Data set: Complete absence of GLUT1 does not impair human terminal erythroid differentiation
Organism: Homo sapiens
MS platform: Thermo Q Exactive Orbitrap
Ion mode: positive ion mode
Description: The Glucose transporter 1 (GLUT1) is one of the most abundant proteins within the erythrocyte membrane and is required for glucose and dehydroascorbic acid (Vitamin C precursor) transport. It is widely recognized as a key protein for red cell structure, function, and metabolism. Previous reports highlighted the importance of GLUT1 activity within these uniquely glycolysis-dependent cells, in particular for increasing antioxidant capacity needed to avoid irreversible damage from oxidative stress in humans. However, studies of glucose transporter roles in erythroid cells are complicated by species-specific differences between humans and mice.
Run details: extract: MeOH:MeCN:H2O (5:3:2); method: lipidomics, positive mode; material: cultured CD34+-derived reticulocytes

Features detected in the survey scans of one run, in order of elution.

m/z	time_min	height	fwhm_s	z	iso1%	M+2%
339.2894	1.76	1.0e5	7	-	-	-
341.3049	1.76	1.0e5	9	-	-	-
439.3416	1.76	9.4e4	4	-	-	-
622.4078	1.76	8.6e4	7	-	-	-
402.2388	1.76	7.1e4	7	-	-	-
580.3248	1.76	5.9e4	10	-	-	-
319.2842	1.76	5.1e4	5	-	-	-
463.3165	1.76	4.6e4	27	-	-	-
762.4564	1.76	3.5e4	5	-	-	-
421.3524	1.76	2.6e4	8	-	-	-
405.2615	1.76	2.2e4	24	-	-	-
199.1805	1.76	2.1e4	73	-	-	-
225.1849	1.76	1.8e4	50	-	-	-
251.0466	1.79	1.3e5	12	-	-	-
256.2997	1.79	8.2e4	5	-	-	-
311.1040	1.79	3.8e4	12	-	-	-
421.2246	1.79	3.0e4	10	-	-	-
459.3071	1.79	2.8e4	13	-	-	-
264.1721	1.79	2.0e4	41	-	-	-
555.1762	1.79	1.9e4	17	-	-	-
211.1692	1.79	1.8e4	13	-	-	-
572.3712	1.81	1.3e5	4	-	-	-
346.3314	1.81	5.5e4	7	-	-	-
176.1394	1.81	4.0e4	109	-	-	-
285.2423	1.81	3.7e4	37	-	-	-
720.4081	1.81	3.5e4	10	-	-	-
503.3335	1.81	2.5e4	10	-	-	-
323.1853	1.81	2.2e4	7	-	-	-
381.3371	1.81	2.0e4	12	-	-	-
747.4779	1.83	1.4e5	9	1	43	-
578.3452	1.83	1.1e5	8	-	-	-
336.3260	1.83	8.6e4	5	-	-	-
634.4080	1.83	7.9e4	5	1	42	-
666.3971	1.83	7.3e4	5	-	-	-
412.3895	1.83	6.7e4	7	-	-	-
385.3424	1.83	3.7e4	5	-	-	-
1119.2406	1.83	1.9e4	14	-	-	-
548.3713	1.85	1.2e5	7	-	-	-
445.1200	1.85	1.1e5	5	-	-	-
528.2449	1.85	4.4e4	5	-	-	-
569.2715	1.85	4.2e4	5	-	-	-
250.0862	1.85	3.3e4	5	-	-	-
435.3797	1.85	2.3e4	8	-	-	-
465.3327	1.85	1.9e4	14	-	-	-
731.4840	1.87	1.3e5	4	1	51	-
397.3425	1.87	8.8e4	5	-	-	-
410.3739	1.87	8.0e4	7	-	-	-
716.5518	1.87	5.6e4	4	-	-	-
352.3209	1.87	5.4e4	5	-	-	-
415.2812	1.87	2.3e4	8	-	-	-
680.4490	1.89	1.3e5	8	-	-	-
394.3528	1.89	9.7e4	13	1	22	-
672.5253	1.89	7.7e4	8	-	-	-
377.3261	1.89	6.1e4	16	-	-	-
381.3840	1.89	5.9e4	5	-	-	-
399.3084	1.89	2.7e4	9	-	-	-
180.1091	1.89	2.5e4	34	-	-	-
239.2005	1.89	1.6e4	7	-	-	-
628.4991	1.92	1.0e5	8	1	39	-
420.3318	1.92	1.0e5	12	-	-	-
461.3586	1.92	5.3e4	12	-	-	-
662.4386	1.92	5.2e4	5	-	-	-
171.1379	1.92	5.0e4	14	-	-	-
344.3158	1.92	2.7e4	7	-	-	-
249.0630	1.92	2.3e4	10	-	-	-
239.1642	1.92	1.8e4	56	-	-	-
182.1904	1.92	1.6e4	8	-	-	-
1056.2868	1.92	1.5e4	9	-	-	-
584.4728	1.94	1.5e5	8	1	32	-
496.3767	1.94	9.1e4	5	-	-	-
536.3714	1.94	5.7e4	7	-	-	-
389.2682	1.94	3.2e4	10	-	-	-
333.2997	1.94	3.1e4	10	-	-	-
350.3264	1.94	2.9e4	9	-	-	-
141.0910	1.94	2.2e4	72	-	-	-
399.3256	1.96	7.1e4	6	-	-	-
417.3356	1.96	3.9e4	16	-	-	-
379.2831	1.96	3.5e4	13	-	-	-
267.1592	1.96	1.9e4	42	-	-	-
269.1746	1.96	1.8e4	12	-	-	-
312.3621	1.98	1.2e5	6	-	-	-
399.3579	1.98	7.8e4	5	-	-	-
542.2612	1.98	5.6e4	8	-	-	-
583.2873	1.98	4.7e4	9	-	-	-
277.2159	1.98	2.0e4	9	-	-	-
566.3810	2.00	1.3e5	5	-	-	-
255.1954	2.00	3.0e4	124	-	-	-
906.2585	2.00	3.0e4	122	1	87	-
161.0143	2.00	2.5e4	107	-	-	-
297.2789	2.00	2.4e4	31	-	-	-
263.2368	2.00	2.1e4	44	-	-	-
415.2113	2.00	1.9e4	12	-	-	-
690.4688	2.02	8.2e4	8	-	-	-
379.3315	2.02	7.2e4	5	-	-	-
830.5511	2.02	7.0e4	5	-	-	-
353.3411	2.02	6.5e4	8	-	-	-
850.5794	2.02	5.4e4	8	-	-	-
848.5621	2.02	3.8e4	5	-	-	-
439.3415	2.02	3.8e4	5	-	-	-
221.1235	2.02	2.8e4	89	-	-	-
200.0957	2.02	2.8e4	70	-	-	-
493.3633	2.02	2.6e4	13	-	-	-
1176.2096	2.02	2.2e4	31	-	-	-
152.1070	2.02	1.9e4	17	-	-	-
163.1115	2.04	1.5e5	6	-	-	-
408.3684	2.04	1.3e5	6	-	-	-
714.4767	2.04	9.3e4	6	-	-	-
391.3413	2.04	5.9e4	6	-	-	-
311.2944	2.04	5.5e4	47	-	-	-
269.2110	2.04	4.5e4	147	-	-	-
175.1117	2.04	3.0e4	35	-	-	-
199.1329	2.04	3.0e4	44	-	-	-
1177.2100	2.04	2.9e4	124	-	-	-
253.1800	2.04	2.7e4	26	-	-	-
228.1595	2.04	2.5e4	65	-	-	-
420.2466	2.04	2.3e4	27	-	-	-
151.0965	2.04	2.2e4	33	-	-	-
192.1095	2.04	2.1e4	53	-	-	-
443.2752	2.04	2.1e4	14	-	-	-
283.1903	2.04	2.0e4	20	-	-	-
376.3184	2.07	1.1e5	7	-	-	-
806.5529	2.07	7.7e4	13	1	45	-
319.2994	2.07	5.5e4	7	-	-	-
212.2008	2.07	4.9e4	7	-	-	-
218.1067	2.07	3.2e4	128	-	-	-
385.3786	2.09	5.2e4	7	-	-	-
401.2645	2.09	2.1e4	5	-	-	-
508.3765	2.11	1.5e5	5	-	-	-
313.2735	2.11	1.0e5	17	-	-	-
353.2664	2.11	9.6e4	5	-	-	-
792.5733	2.11	8.6e4	5	-	-	-
373.0976	2.11	7.1e4	7	-	-	-
355.0698	2.11	6.4e4	7	-	-	-
495.3468	2.11	6.3e4	16	-	-	-
331.2842	2.11	5.2e4	5	-	-	-
164.9301	2.11	2.0e4	5	-	-	-
349.2375	2.13	4.5e4	8	-	-	-
172.9757	2.13	2.2e4	12	-	-	-
241.0257	2.13	1.9e4	14	-	-	-
425.3744	2.15	5.5e4	5	-	-	-
717.5536	2.15	5.4e4	5	-	-	-
580.3979	2.15	4.4e4	5	-	-	-
413.2312	2.15	1.7e4	16	-	-	-
175.9853	2.15	1.7e4	16	-	-	-
139.1118	2.15	1.6e4	12	-	-	-
692.4860	2.18	1.2e5	7	-	-	-
715.5382	2.18	5.6e4	5	-	-	-
592.3978	2.18	4.8e4	9	-	-	-
902.6108	2.18	2.6e4	9	-	-	-
445.1202	2.20	9.2e4	5	-	-	-
539.4782	2.20	3.5e4	8	-	-	-
892.5902	2.20	3.4e4	9	-	-	-
776.5422	2.20	2.9e4	9	-	-	-
860.5302	2.20	2.3e4	10	-	-	-
265.2526	2.20	2.1e4	13	-	-	-
190.0121	2.20	2.0e4	9	-	-	-
372.3473	2.20	2.0e4	5	-	-	-
850.5791	2.20	1.9e4	8	-	-	-
201.0628	2.20	1.9e4	26	-	-	-
177.0798	2.20	1.8e4	9	-	-	-
900.5948	2.20	1.8e4	5	-	-	-
822.5854	2.22	8.6e4	4	-	-	-
832.5689	2.22	7.2e4	13	1	61	-
706.5012	2.22	6.7e4	7	-	-	-
459.2675	2.22	6.6e4	8	-	-	-
874.5805	2.22	4.0e4	13	1	55	-
260.1540	2.22	2.5e4	42	-	-	-
231.0387	2.22	2.2e4	8	-	-	-
307.1903	2.22	1.6e4	7	-	-	-
270.2791	2.24	1.4e5	5	-	-	-
340.3939	2.24	1.1e5	5	-	-	-
876.5951	2.24	9.5e4	10	1	45	-
760.5485	2.24	8.3e4	7	1	52	-
385.2344	2.24	5.3e4	8	-	-	-
265.1434	2.24	3.9e4	109	-	-	-
421.3061	2.24	3.5e4	7	-	-	-
831.5570	2.24	2.6e4	10	-	-	-
239.1279	2.24	2.0e4	20	-	-	-
399.3259	2.26	7.0e4	9	-	-	-
483.4273	2.26	6.6e4	9	-	-	-
578.4184	2.26	4.3e4	5	-	-	-
226.1801	2.26	2.4e4	8	-	-	-
211.1692	2.26	2.4e4	21	-	-	-
237.1487	2.26	1.5e4	12	-	-	-
298.3105	2.28	1.3e5	4	-	-	-
608.4286	2.28	1.1e5	5	-	-	-
228.1959	2.28	9.1e4	7	-	-	-
812.5421	2.28	8.5e4	9	1	48	-
429.0888	2.28	7.0e4	8	-	-	-
802.5576	2.28	5.2e4	21	1	41	-
314.3417	2.28	5.1e4	7	-	-	-
856.5696	2.28	4.7e4	16	1	56	-
387.3259	2.31	8.4e4	5	-	-	-
395.3885	2.31	7.9e4	5	-	-	-
862.6141	2.31	6.7e4	10	1	50	-
838.5578	2.31	3.8e4	18	-	-	-
884.6002	2.31	2.2e4	10	-	-	-
298.3467	2.33	5.1e4	38	-	-	-
774.5261	2.33	3.5e4	10	-	-	-
844.5334	2.33	3.3e4	8	-	-	-
211.1440	2.33	2.8e4	125	-	-	-
310.3104	2.35	1.4e5	7	-	-	-
592.4337	2.35	1.1e5	5	-	-	-
381.1671	2.35	4.8e4	23	-	-	-
445.2328	2.35	4.3e4	56	-	-	-
377.2686	2.35	3.5e4	7	-	-	-
435.2703	2.35	3.3e4	42	-	-	-
263.1597	2.35	3.0e4	64	-	-	-
484.1554	2.35	2.9e4	20	-	-	-
359.2175	2.35	2.3e4	10	-	-	-
501.3171	2.35	2.3e4	8	-	-	-
503.2963	2.35	2.3e4	8	-	-	-
474.2685	2.35	2.2e4	21	-	-	-
223.1330	2.35	2.1e4	10	-	-	-
345.2022	2.35	2.0e4	7	-	-	-
804.5741	2.37	1.3e5	10	1	47	-
457.3046	2.37	1.2e5	6	-	-	-
341.3050	2.37	1.0e5	10	-	-	-
421.3788	2.37	9.4e4	5	-	-	-
459.3048	2.37	7.8e4	5	-	-	-
842.5891	2.37	6.8e4	14	1	52	-
567.3438	2.37	5.4e4	7	-	-	-
433.2542	2.37	4.2e4	36	-	-	-
463.3011	2.37	3.5e4	9	-	-	-
399.2278	2.37	3.2e4	25	-	-	-
489.2250	2.37	3.1e4	38	-	-	-
429.2599	2.37	2.4e4	35	-	-	-
445.2546	2.37	2.2e4	10	-	-	-
215.1257	2.37	2.1e4	8	-	-	-
487.3011	2.37	2.1e4	13	-	-	-
178.1226	2.37	1.9e4	9	-	-	-
860.6000	2.39	1.5e5	17	1	53	-
634.4453	2.39	2.7e4	7	-	-	-
336.3258	2.42	1.0e5	6	-	-	-
308.2794	2.42	8.7e4	4	-	-	-
814.5580	2.42	7.8e4	22	1	64	-
282.2790	2.42	4.2e4	9	-	-	-
180.1091	2.42	2.7e4	31	-	-	-
334.1858	2.42	2.1e4	48	-	-	-
399.3257	2.44	1.2e5	6	-	-	-
826.5220	2.44	9.1e4	6	-	-	-
522.4345	2.44	8.0e4	6	-	-	-
321.2056	2.44	6.0e4	6	-	-	-
268.1039	2.44	4.4e4	182	-	-	-
581.5250	2.44	4.3e4	6	-	-	-
192.1096	2.44	3.8e4	25	-	-	-
852.5369	2.44	3.5e4	9	-	-	-
886.6149	2.44	2.8e4	10	-	-	-
173.0961	2.44	2.7e4	39	-	-	-
489.3165	2.44	2.7e4	17	-	-	-
237.2212	2.44	2.4e4	106	-	-	-
225.1485	2.44	2.3e4	22	-	-	-
344.2278	2.44	1.9e4	33	-	-	-
464.3725	2.46	1.5e5	5	-	-	-
190.0497	2.46	1.4e5	5	-	-	-
840.5725	2.46	1.2e5	8	1	55	-
139.0388	2.46	9.9e4	5	-	-	-
770.5320	2.46	9.1e4	5	-	-	-
744.5527	2.46	8.3e4	6	-	-	-
758.5314	2.46	5.3e4	9	-	-	-
742.5368	2.46	4.4e4	6	-	-	-
980.2775	2.46	4.1e4	140	1	76	-
1117.2428	2.46	3.3e4	142	-	-	-
490.3167	2.46	3.0e4	27	-	-	-
984.2324	2.46	2.9e4	44	-	-	-
294.1780	2.46	2.9e4	42	-	-	-
420.2456	2.46	2.8e4	22	-	-	-
430.2589	2.46	2.7e4	40	-	-	-
574.3161	2.46	2.0e4	10	-	-	-
301.2371	2.48	1.4e5	4	-	-	-
756.5525	2.48	1.3e5	9	1	51	-
399.3466	2.48	1.1e5	6	-	-	-
538.1444	2.48	1.1e5	4	-	-	-
796.5466	2.48	7.8e4	9	1	50	-
241.1795	2.48	4.9e4	6	-	-	-
171.1014	2.48	4.5e4	61	-	-	-
989.6445	2.48	4.0e4	8	-	-	-
341.1085	2.48	3.9e4	17	-	-	-
265.2160	2.48	2.2e4	12	-	-	-
360.2081	2.48	2.1e4	42	-	-	-
239.2005	2.48	2.1e4	22	-	-	-
295.1902	2.48	1.9e4	14	-	-	-
259.1693	2.50	9.2e4	5	-	-	-
908.5117	2.50	5.0e4	5	-	-	-
253.1799	2.50	2.1e4	8	-	-	-
437.4353	2.52	8.1e4	7	-	-	-
649.5236	2.52	6.1e4	12	-	-	-
405.2997	2.52	5.7e4	8	-	-	-
448.2694	2.52	3.7e4	104	-	-	-
139.1117	2.52	2.2e4	14	-	-	-
948.6183	2.55	8.5e4	10	-	-	-
844.6049	2.55	6.5e4	12	1	59	-
828.5386	2.55	2.6e4	7	-	-	-
255.1591	2.55	2.0e4	12	-	-	-
798.5625	2.57	1.4e5	10	1	51	-
758.5678	2.57	8.3e4	9	1	50	-
413.3622	2.57	3.3e4	5	-	-	-
267.1591	2.57	2.2e4	35	-	-	-
176.9830	2.57	2.2e4	7	-	-	-
854.4929	2.59	8.0e4	10	-	-	-
788.5781	2.59	7.5e4	8	1	49	-
756.5159	2.59	3.4e4	7	-	-	-
782.5670	2.59	2.5e4	9	-	-	-
228.1595	2.59	2.2e4	9	-	-	-
786.5625	2.61	5.8e4	8	1	44	-
760.5820	2.61	3.9e4	9	-	-	-
933.6282	2.63	1.4e5	5	-	-	-
441.2972	2.63	1.2e5	8	-	-	-
259.1693	2.63	1.1e5	5	-	-	-
784.5825	2.63	1.1e5	8	1	51	-
463.3773	2.63	6.0e4	9	-	-	-
520.4358	2.63	6.0e4	5	-	-	-
506.4202	2.63	5.5e4	7	-	-	-
275.1643	2.63	4.1e4	7	-	-	-
181.1223	2.63	3.3e4	126	-	-	-
986.2345	2.63	2.5e4	39	-	-	-
782.5319	2.63	2.1e4	12	-	-	-
445.3671	2.65	9.4e4	9	-	-	-
974.6550	2.65	9.1e4	5	-	-	-
623.5713	2.65	5.4e4	8	-	-	-
830.4937	2.65	5.0e4	5	-	-	-
764.5197	2.65	3.3e4	10	-	-	-
150.1277	2.65	3.2e4	140	-	-	-
182.1903	2.65	2.7e4	44	-	-	-
220.0276	2.65	2.0e4	37	-	-	-
491.3840	2.68	1.2e5	5	-	-	-
824.5776	2.68	7.7e4	9	-	-	-
427.3777	2.68	7.6e4	8	-	-	-
1004.6443	2.68	6.9e4	7	-	-	-
447.2700	2.68	4.0e4	39	-	-	-
862.5458	2.68	3.9e4	5	-	-	-
237.1848	2.68	3.6e4	130	-	-	-
339.2892	2.68	3.1e4	16	-	-	-
199.1804	2.68	2.5e4	46	-	-	-
223.0966	2.68	2.0e4	37	-	-	-
782.5006	2.70	1.2e5	6	-	-	-
229.1435	2.70	2.8e4	59	-	-	-
457.2904	2.70	2.5e4	12	-	-	-
169.1335	2.70	2.4e4	30	-	-	-
475.2650	2.70	2.3e4	8	-	-	-
166.0862	2.70	1.9e4	12	-	-	-
219.1742	2.72	7.5e4	6	-	-	-
373.2332	2.72	3.0e4	60	-	-	-
646.4863	2.74	1.1e5	4	-	-	-
830.5530	2.74	1.1e5	5	-	-	-
181.1698	2.74	3.1e4	60	-	-	-
184.1696	2.74	2.6e4	86	-	-	-
469.3289	2.76	5.0e4	5	-	-	-
607.5779	2.76	4.4e4	5	-	-	-
170.1651	2.76	3.5e4	34	-	-	-
415.2437	2.76	3.3e4	53	-	-	-
184.1807	2.76	3.1e4	21	-	-	-
283.1749	2.76	3.0e4	83	-	-	-
359.2173	2.76	2.5e4	5	-	-	-
707.4542	2.78	1.3e5	6	-	-	-
692.5210	2.78	7.3e4	11	-	-	-
417.2594	2.78	5.2e4	57	-	-	-
377.2283	2.78	4.0e4	35	-	-	-
405.2595	2.78	3.5e4	40	-	-	-
185.1172	2.78	2.5e4	93	-	-	-
483.4154	2.81	1.2e5	6	-	-	-
425.3620	2.81	1.2e5	6	-	-	-
653.5485	2.81	8.7e4	5	-	-	-
665.6187	2.81	6.9e4	8	-	-	-
421.2544	2.81	4.0e4	36	-	-	-
531.3276	2.81	3.4e4	35	-	-	-
489.2805	2.81	3.4e4	34	-	-	-
399.2274	2.81	3.0e4	22	-	-	-
461.3609	2.83	5.8e4	8	-	-	-
463.3010	2.83	2.8e4	21	-	-	-
430.0883	2.85	8.6e4	5	-	-	-
183.0782	2.85	3.8e4	142	-	-	-
225.1596	2.85	3.4e4	90	-	-	-
858.5833	2.87	9.8e4	5	-	-	-
1265.8166	2.87	9.6e4	10	1	91	-
159.0413	2.91	7.5e4	9	-	-	-
783.0646	2.93	1.0e5	6	-	-	-
185.0570	2.93	8.8e4	11	-	-	-
124.9996	2.93	6.3e4	10	-	-	-
161.0960	2.95	3.9e4	105	-	-	-
355.0693	2.97	7.0e4	19	-	-	-
770.5084	3.00	1.4e5	9	-	-	-
854.6671	3.02	8.6e4	8	-	-	-
836.5422	3.02	6.2e4	13	-	-	-
860.6121	3.02	5.9e4	9	-	-	-
524.3709	3.02	4.7e4	15	-	-	-
246.1370	3.02	4.5e4	18	-	-	-
205.1103	3.04	7.5e4	41	-	-	-
260.1535	3.04	7.4e4	40	-	-	-
980.2755	3.04	6.0e4	10	-	-	-
629.1952	3.04	5.0e4	17	-	-	-
438.3788	3.04	4.5e4	107	-	-	-
261.1802	3.06	4.7e4	23	-	-	-
158.9723	3.08	1.1e5	45	-	-	-
159.0327	3.08	8.2e4	43	-	-	-
554.1758	3.08	4.8e4	40	-	-	-
475.3012	3.08	4.2e4	5	-	-	-
290.2689	3.08	3.5e4	107	-	-	-
383.3304	3.10	9.6e4	5	-	-	-
758.6022	3.10	8.3e4	5	-	-	-
